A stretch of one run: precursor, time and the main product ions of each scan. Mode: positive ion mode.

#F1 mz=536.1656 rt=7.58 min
1. 91.0574  9.8
2. 149.0450  20.3
3. 167.0556  25.4
4. 221.0845  3.6
5. 223.0638  4.8
6. 225.0430  4.7
7. 239.0951  8.1
8. 281.0512  13.3
9. 283.0307  5.9
10. 297.0831  1.1
11. 299.0620  100.0
12. 341.0182  1.2
13. 344.9768  16.1
14. 359.0288  9.8
15. 415.0370  15.1
16. 503.1076  5.2

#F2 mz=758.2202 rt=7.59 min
1. 75.0267  1.3
2. 91.0575  34.3
3. 149.0451  18.0
4. 167.0556  33.0
5. 221.0846  8.7
6. 225.0431  18.3
7. 227.0233  3.9
8. 239.0953  24.7
9. 268.9780  1.9
10. 281.0513  12.7
11. 283.0303  5.1
12. 285.0096  10.0
13. 295.1041  1.9
14. 299.0622  100.0
15. 303.0213  1.7
16. 324.9879  1.3
17. 340.9787  1.2
18. 341.0169  4.5
19. 342.9979  5.0
20. 344.9770  17.0
21. 355.0700  15.9
22. 359.0290  44.7
23. 369.1241  1.1
24. 373.0822  1.1
25. 415.0382  16.3
26. 418.9954  1.4
27. 429.0905  13.2
28. 433.0490  1.0
29. 447.1032  1.0
30. 503.1084  8.2

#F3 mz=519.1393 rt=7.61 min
1. 91.0575  22.7
2. 91.8878  1.0
3. 149.0451  20.3
4. 167.0556  34.6
5. 221.0851  3.0
6. 223.0639  4.0
7. 225.0427  6.9
8. 239.0953  8.0
9. 267.0000  3.0
10. 281.0511  11.3
11. 283.0307  11.3
12. 299.0621  100.0
13. 342.9953  1.4
14. 344.9350  1.1
15. 344.9770  22.9
16. 359.0297  8.5
17. 415.0378  14.4

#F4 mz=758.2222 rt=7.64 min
1. 91.0575  31.0
2. 149.0449  17.2
3. 167.0557  28.7
4. 221.0849  9.8
5. 225.0431  17.0
6. 227.0224  3.0
7. 229.0015  1.3
8. 239.0713  1.7
9. 239.0951  22.8
10. 268.9792  1.5
11. 281.0509  11.0
12. 283.0295  4.9
13. 285.0100  8.7
14. 295.1048  2.3
15. 299.0619  100.0
16. 300.0624  1.2
17. 303.0219  1.5
18. 324.9873  2.7
19. 341.0188  4.2
20. 342.9966  2.7
21. 344.9766  14.8
22. 355.0704  15.3
23. 359.0291  39.9
24. 373.0816  2.0
25. 415.0372  15.6
26. 418.9977  2.1
27. 429.0888  16.0
28. 433.0468  1.1
29. 503.1075  8.2

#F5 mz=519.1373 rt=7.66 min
1. 86.1130  1.4
2. 91.0574  21.2
3. 91.8887  1.5
4. 114.0742  2.2
5. 118.0256  1.4
6. 149.0450  23.8
7. 167.0557  38.8
8. 221.0846  2.6
9. 223.0635  4.5
10. 225.0433  4.3
11. 239.0952  7.2
12. 266.9976  1.9
13. 281.0513  12.0
14. 283.0309  12.3
15. 299.0621  100.0
16. 344.9775  21.9
17. 356.4136  1.8
18. 359.0291  8.2
19. 415.0370  15.4

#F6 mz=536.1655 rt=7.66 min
1. 91.0575  12.3
2. 149.0450  17.2
3. 167.0556  26.7
4. 221.0847  3.4
5. 223.0639  4.1
6. 225.0431  4.8
7. 239.0952  8.5
8. 281.0511  13.4
9. 283.0306  5.4
10. 297.0830  1.2
11. 299.0621  100.0
12. 344.9769  16.1
13. 359.0289  10.1
14. 415.0372  14.9
15. 503.1080  5.3

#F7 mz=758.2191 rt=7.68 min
1. 91.0574  40.6
2. 130.9136  1.8
3. 149.0450  19.8
4. 167.0556  37.1
5. 221.0840  10.2
6. 225.0428  21.3
7. 227.0220  4.3
8. 239.0947  25.4
9. 281.0505  16.6
10. 283.0302  5.4
11. 285.0093  12.1
12. 299.0620  100.0
13. 309.3463  2.5
14. 324.9861  2.5
15. 341.0186  2.6
16. 342.9977  3.0
17. 344.9760  19.3
18. 355.0696  13.8
19. 359.0290  39.7
20. 415.0366  17.0
21. 418.9931  3.8
22. 423.0856  2.1
23. 429.0878  11.7
24. 487.4903  1.8
25. 503.1084  6.9

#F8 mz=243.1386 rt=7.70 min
1. 93.0445  3.0
2. 97.0516  2.5
3. 120.0558  9.2
4. 122.0712  3.2
5. 124.0874  2.9
6. 134.0715  3.4
7. 149.0832  3.0
8. 161.0823  89.2
9. 163.0983  3.5
10. 175.0978  3.6
11. 179.0929  35.5
12. 202.1088  100.0
13. 205.0012  2.8
14. 220.1197  81.3
15. 222.8753  2.3
16. 228.8471  2.7

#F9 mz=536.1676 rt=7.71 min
1. 91.0575  14.1
2. 149.0450  17.8
3. 167.0556  27.9
4. 221.0845  3.2
5. 223.0636  4.8
6. 225.0435  4.9
7. 227.0226  1.3
8. 239.0950  7.6
9. 281.0511  12.3
10. 283.0311  6.0
11. 299.0620  100.0
12. 341.0193  1.2
13. 344.9768  16.8
14. 359.0287  8.3
15. 415.0372  14.0
16. 433.0464  1.0
17. 503.1078  5.0

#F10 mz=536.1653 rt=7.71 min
1. 91.0575  14.6
2. 149.0451  19.0
3. 167.0556  28.5
4. 221.0851  2.8
5. 223.0639  4.7
6. 225.0434  5.0
7. 227.0225  1.4
8. 239.0952  8.3
9. 281.0512  12.7
10. 283.0305  6.2
11. 297.0831  1.2
12. 299.0620  100.0
13. 324.9861  1.0
14. 341.0177  1.2
15. 342.9966  1.0
16. 344.9769  17.5
17. 359.0290  10.1
18. 415.0374  15.0
19. 503.1078  5.3

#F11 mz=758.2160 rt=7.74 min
1. 91.0575  36.1
2. 149.0450  16.0
3. 167.0556  28.2
4. 221.0840  9.5
5. 225.0433  25.8
6. 239.0950  24.6
7. 268.9796  4.4
8. 281.0508  11.0
9. 283.0299  5.1
10. 285.0095  8.9
11. 294.7080  4.7
12. 299.0621  100.0
13. 322.0726  3.6
14. 323.9626  3.4
15. 324.9865  5.2
16. 344.9779  18.1
17. 355.0704  13.2
18. 359.0290  39.5
19. 415.0375  15.1
20. 428.1635  3.5
21. 429.0889  7.5
22. 471.8139  3.6
23. 503.1059  6.2

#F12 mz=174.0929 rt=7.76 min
1. 92.0370  36.0
2. 93.0449  0.7
3. 94.0526  0.9
4. 95.0478  0.5
5. 96.0319  1.1
6. 106.0527  4.7
7. 107.0480  1.1
8. 110.0475  1.5
9. 111.0553  7.9
10. 121.0634  0.8
11. 132.0556  3.6
12. 133.0636  32.6
13. 134.0712  2.0
14. 136.0508  0.9
15. 147.0792  6.9
16. 159.0668  1.1
17. 174.0902  100.0

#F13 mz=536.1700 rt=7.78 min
1. 91.0575  13.2
2. 149.0450  16.0
3. 167.0556  26.7
4. 221.0840  2.6
5. 223.0638  4.4
6. 225.0430  3.8
7. 239.0949  7.6
8. 266.9978  1.0
9. 281.0514  11.4
10. 283.0307  5.2
11. 299.0620  100.0
12. 344.9768  15.7
13. 359.0292  9.3
14. 415.0370  12.8
15. 503.1098  4.9

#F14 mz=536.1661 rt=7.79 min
1. 91.0574  13.3
2. 149.0450  16.2
3. 167.0556  25.9
4. 221.0844  2.9
5. 223.0639  5.1
6. 225.0430  4.9
7. 239.0948  9.2
8. 266.9998  1.3
9. 281.0511  11.2
10. 283.0304  4.5
11. 299.0620  100.0
12. 344.9770  15.7
13. 359.0289  9.3
14. 415.0369  14.3
15. 503.1096  4.2

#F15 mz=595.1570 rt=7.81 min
1. 75.0440  4.7
2. 85.9469  4.3
3. 91.0575  100.0
4. 92.0570  4.9
5. 93.0370  4.0
6. 93.0543  9.3
7. 149.0448  8.0
8. 167.0554  23.3
9. 169.0522  5.7
10. 172.0507  4.1
11. 221.0836  9.1
12. 225.0428  6.9
13. 239.0949  16.5
14. 240.0951  6.2
15. 241.0929  9.3
16. 268.9753  7.5
17. 270.9766  10.9
18. 281.0511  5.8
19. 283.0280  5.1
20. 285.0093  49.9
21. 286.0102  18.4
22. 287.0076  39.4
23. 299.0627  37.8
24. 300.0652  7.7
25. 301.0591  19.0
26. 303.0208  8.0
27. 311.3164  4.4
28. 346.9738  6.6
29. 355.0703  45.5
30. 356.0711  21.9
31. 357.0681  73.5
32. 373.0818  6.3
33. 375.0798  10.9
34. 420.9927  12.7

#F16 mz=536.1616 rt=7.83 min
1. 91.0574  15.0
2. 149.0451  19.5
3. 167.0556  29.2
4. 221.0844  3.4
5. 223.0633  4.6
6. 225.0429  5.3
7. 239.0949  7.7
8. 281.0509  11.4
9. 283.0311  5.6
10. 299.0621  100.0
11. 341.0201  1.1
12. 342.9985  1.0
13. 344.9768  18.2
14. 359.0291  8.8
15. 415.0375  13.6
16. 503.1085  4.0

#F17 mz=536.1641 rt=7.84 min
1. 91.0575  13.9
2. 149.0450  17.0
3. 167.0556  30.6
4. 221.0849  3.4
5. 223.0637  4.2
6. 225.0432  4.2
7. 239.0949  9.3
8. 281.0514  14.7
9. 283.0308  6.7
10. 297.0831  1.3
11. 299.0620  100.0
12. 344.9342  1.0
13. 344.9768  17.9
14. 359.0292  9.8
15. 415.0377  12.3
16. 503.1070  5.4

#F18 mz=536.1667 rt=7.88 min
1. 91.0575  13.9
2. 149.0451  17.0
3. 167.0557  30.1
4. 221.0844  2.8
5. 223.0634  4.6
6. 225.0431  4.3
7. 227.0220  1.1
8. 239.0952  8.6
9. 266.9988  1.0
10. 281.0511  11.8
11. 283.0311  5.7
12. 299.0621  100.0
13. 344.9767  17.5
14. 359.0286  9.2
15. 415.0376  12.3
16. 433.0469  1.1
17. 503.1089  4.5

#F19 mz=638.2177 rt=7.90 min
1. 115.8482  6.4
2. 123.0995  5.5
3. 180.8442  6.1
4. 309.3259  21.8
5. 310.3112  100.0
6. 327.3369  18.6
7. 398.9932  7.5

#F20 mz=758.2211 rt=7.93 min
1. 91.0575  44.3
2. 98.9668  3.5
3. 149.0450  20.0
4. 161.0611  3.4
5. 167.0557  38.6
6. 193.8997  4.9
7. 221.0846  9.0
8. 225.0426  20.3
9. 227.0220  6.1
10. 239.0951  28.3
11. 281.0520  10.0
12. 285.0099  8.4
13. 299.0622  100.0
14. 326.8331  4.9
15. 341.0183  5.0
16. 342.9988  5.6
17. 344.9799  18.1
18. 355.0699  14.3
19. 359.0280  42.0
20. 415.0374  19.4
21. 429.0893  14.9
22. 525.2894  3.9

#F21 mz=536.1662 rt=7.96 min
1. 91.0575  16.1
2. 149.0451  18.7
3. 167.0556  31.4
4. 221.0848  2.8
5. 223.0638  4.7
6. 225.0428  4.7
7. 227.0237  1.0
8. 239.0947  8.8
9. 281.0512  14.3
10. 283.0306  7.2
11. 297.0833  1.8
12. 299.0622  100.0
13. 341.0181  1.0
14. 342.9961  1.3
15. 344.9770  18.0
16. 359.0283  8.2
17. 415.0374  13.9
18. 433.0490  1.4
19. 503.1068  4.9

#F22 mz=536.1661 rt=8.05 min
1. 91.0575  16.1
2. 91.8875  1.2
3. 149.0451  16.3
4. 167.0556  24.4
5. 221.0849  2.4
6. 223.0634  5.1
7. 225.0435  3.7
8. 239.0958  7.0
9. 281.0518  10.8
10. 283.0299  6.1
11. 299.0620  100.0
12. 324.9870  1.2
13. 344.9771  17.1
14. 359.0277  8.1
15. 380.0337  1.1
16. 415.0386  11.4
17. 480.2124  1.3
18. 503.1081  3.7

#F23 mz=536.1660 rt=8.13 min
1. 80.9482  1.2
2. 91.0575  10.2
3. 149.0452  15.1
4. 167.0557  27.2
5. 221.0848  3.0
6. 223.0642  3.8
7. 225.0435  4.8
8. 239.0943  7.2
9. 281.0515  12.6
10. 283.0303  6.3
11. 299.0622  100.0
12. 344.9768  16.4
13. 359.0291  10.3
14. 415.0371  12.1
15. 503.1086  4.3

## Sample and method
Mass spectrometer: Q Exactive
Study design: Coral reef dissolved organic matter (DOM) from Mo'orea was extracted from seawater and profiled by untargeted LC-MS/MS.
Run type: blank
Method: Q Exactive LC-MS/MS, PPL extract
Title: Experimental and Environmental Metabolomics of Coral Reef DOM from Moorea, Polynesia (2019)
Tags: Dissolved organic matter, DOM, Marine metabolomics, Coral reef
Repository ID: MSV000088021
